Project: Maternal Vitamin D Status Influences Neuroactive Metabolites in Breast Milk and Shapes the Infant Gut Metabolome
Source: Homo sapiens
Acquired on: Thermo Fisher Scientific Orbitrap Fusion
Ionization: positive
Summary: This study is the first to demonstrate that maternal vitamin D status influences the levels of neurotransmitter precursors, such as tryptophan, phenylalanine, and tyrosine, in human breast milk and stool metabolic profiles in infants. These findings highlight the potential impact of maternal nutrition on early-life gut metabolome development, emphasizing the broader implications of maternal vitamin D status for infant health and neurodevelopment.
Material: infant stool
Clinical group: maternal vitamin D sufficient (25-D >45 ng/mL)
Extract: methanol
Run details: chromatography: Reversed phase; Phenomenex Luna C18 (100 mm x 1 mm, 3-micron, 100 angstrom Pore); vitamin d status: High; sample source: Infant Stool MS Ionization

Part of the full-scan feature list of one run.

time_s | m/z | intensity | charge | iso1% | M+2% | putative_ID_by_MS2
10 | 129.055 | 1.3e5 | - | - | - |
12 | 129.055 | 1.3e5 | - | - | - |
22 | 129.055 | 1.3e5 | - | - | - |
38 | 129.055 | 1.3e5 | - | - | - |
40 | 113.964 | 3.7e5 | - | - | - |
41 | 129.055 | 1.3e5 | - | - | - |
51 | 129.055 | 1.3e5 | - | - | - |
58 | 129.055 | 1.3e5 | - | - | - |
65 | 184.986 | 1.6e5 | 1 | 6 | 42 |
75 | 128.019 | 8.5e5 | - | - | - |
78 | 110.009 | 7.2e5 | - | - | - |
78 | 128.019 | 2.6e6 | - | - | - |
79 | 110.009 | 9.9e5 | - | - | - |
81 | 151.035 | 1.9e6 | 1 | 5 | 14 |
81 | 123.040 | 1.0e6 | 1 | 4 | 15 |
81 | 132.998 | 2.9e5 | - | - | - |
81 | 152.036 | 2.5e5 | 1 | 9 | 6 |
81 | 128.019 | 3.0e6 | 1 | 3 | 14 |
81 | 110.009 | 1.2e6 | 1 | 11 | 13 |
81 | 100.024 | 8.2e5 | 1 | 2 | 16 |
81 | 129.020 | 3.4e5 | 1 | 8 | - |
81 | 156.014 | 2.9e5 | 1 | 4 | 16 |
81 | 242.000 | 2.7e5 | 1 | 26 | 31 |
82 | 105.003 | 3.5e5 | 1 | 13 | 16 |
82 | 125.986 | 3.2e5 | 1 | 3 | - |
82 | 146.030 | 1.4e5 | 1 | 13 | - |
83 | 223.989 | 1.6e5 | 1 | 23 | - |
86 | 130.086 | 3.0e5 | 1 | 6 | - |
87 | 104.107 | 1.1e6 | - | - | - |
88 | 104.107 | 2.6e6 | - | - | - |
88 | 147.113 | 5.0e5 | - | - | - |
89 | 320.866 | 1.3e5 | - | - | - |
90 | 409.271 | 1.2e6 | - | - | - |
91 | 175.119 | 1.3e6 | 1 | 6 | - | Arginine, C6H14N4O2 [M+H]+
91 | 393.297 | 2.7e5 | 1 | 25 | 4 |
91 | 122.925 | 1.8e5 | - | - | - |
91 | 290.847 | 1.6e5 | - | - | - |
91 | 274.873 | 1.6e5 | - | - | - |
91 | 156.077 | 7.8e5 | 1 | 7 | - | histidine, C6H9N3O2 [M+H]+
91 | 410.274 | 2.9e5 | 1 | 11 | 8 |
91 | 388.342 | 1.6e5 | 1 | 24 | - | C22H46NO4+
93 | 104.107 | 3.0e6 | 1 | 5 | - | C5H14NO [M]+
93 | 112.051 | 1.2e6 | - | - | - |
93 | 162.076 | 2.5e5 | 1 | 7 | - | C6H12NO4+
94 | 180.087 | 1.7e5 | - | - | - | C6H14NO5+
96 | 112.051 | 1.3e6 | 1 | 3 | - |
96 | 162.112 | 8.8e5 | 1 | 7 | - | C7H16NO3+
96 | 114.066 | 1.4e5 | 1 | 4 | - |
100 | 161.092 | 9.6e5 | 1 | 6 | - | C6H13N2O3+
101 | 249.045 | 1.4e5 | 1 | 9 | 16 |
101 | 223.075 | 1.3e5 | - | - | - |
102 | 237.090 | 1.3e5 | 1 | 10 | - | C8H17N2O4S+
103 | 336.140 | 2.6e5 | 1 | 13 | - | Aspartylglycosamine, C12H21N3O8 [M+H]+
103 | 219.026 | 3.7e5 | - | - | - |
104 | 192.055 | 1.9e5 | - | - | - |
104 | 280.995 | 1.8e5 | 1 | 8 | 12 |
104 | 189.123 | 1.5e5 | 1 | 9 | - |
104 | 460.363 | 1.4e5 | 1 | 31 | - | C25H50NO6+
104 | 148.060 | 5.6e6 | - | - | - | glutamic acid, C5H9NO4 [M+H]+
104 | 203.053 | 3.6e5 | 1 | 7 | - |
105 | 132.077 | 2.2e6 | - | - | - |
105 | 147.076 | 5.4e5 | - | - | - | Glutamine, C5H10N2O3 [M+H]+
105 | 106.050 | 2.9e5 | 1 | 3 | - | C3H7NO3 [M+H]+
105 | 176.103 | 1.3e5 | 1 | 7 | - |
106 | 130.050 | 2.0e6 | - | - | - |
106 | 120.065 | 1.4e6 | 1 | 4 | - | C4H10NO3+
107 | 132.066 | 2.7e5 | - | - | - |
107 | 130.050 | 2.1e6 | 1 | 5 | 1 |
107 | 260.043 | 5.6e5 | - | - | - | C6H14NO8S+
107 | 282.087 | 3.0e5 | 2 | 25 | - |
108 | 148.060 | 6.7e6 | 1 | 0 | 1 | glutamic acid, C5H9NO4 [M+H]+
108 | 264.119 | 1.8e6 | 1 | 10 | 1 |
108 | 258.145 | 6.4e5 | 1 | 12 | - | C11H20N3O4+
108 | 149.064 | 3.3e5 | 1 | 16 | - |
108 | 242.033 | 3.2e5 | - | - | - | C6H12NO7S+
108 | 102.055 | 3.1e5 | 1 | 6 | - |
108 | 246.108 | 2.2e5 | - | - | - | C9H16N3O5+
108 | 440.106 | 1.4e5 | 1 | 13 | - |
109 | 116.071 | 2.1e6 | - | - | - |
109 | 298.062 | 3.1e5 | 1 | 32 | 11 |
109 | 482.197 | 8.4e5 | 1 | 22 | - | C18H32N3O12+
109 | 414.045 | 1.6e5 | - | - | - |
109 | 388.093 | 1.4e5 | 2 | 30 | - |
110 | 134.045 | 1.4e6 | - | - | - |
110 | 118.086 | 1.3e6 | - | - | - |
110 | 166.053 | 3.8e5 | - | - | - | Methionine sulfoxide, C5H11NO3S [M+H]+
110 | 314.108 | 2.9e5 | - | - | - |
110 | 270.118 | 1.9e5 | - | - | - |
110 | 163.060 | 1.5e5 | 1 | 7 | - |
111 | 247.092 | 1.9e5 | 1 | 12 | - |
112 | 130.050 | 1.8e6 | - | - | - |
112 | 145.134 | 3.0e5 | 1 | 8 | - |
112 | 148.060 | 5.5e6 | - | - | - | glutamic acid, C5H9NO4 [M+H]+
113 | 325.113 | 3.4e5 | - | - | - |
113 | 117.074 | 2.3e5 | 1 | 9 | - |
113 | 145.050 | 2.0e5 | - | - | - |
114 | 136.062 | 9.9e5 | 1 | 5 | - | C5H6N5+
114 | 204.123 | 3.6e5 | 1 | 10 | - | C9H18NO4+
115 | 116.071 | 4.7e6 | - | - | - |
116 | 173.092 | 2.2e5 | 1 | 9 | - |
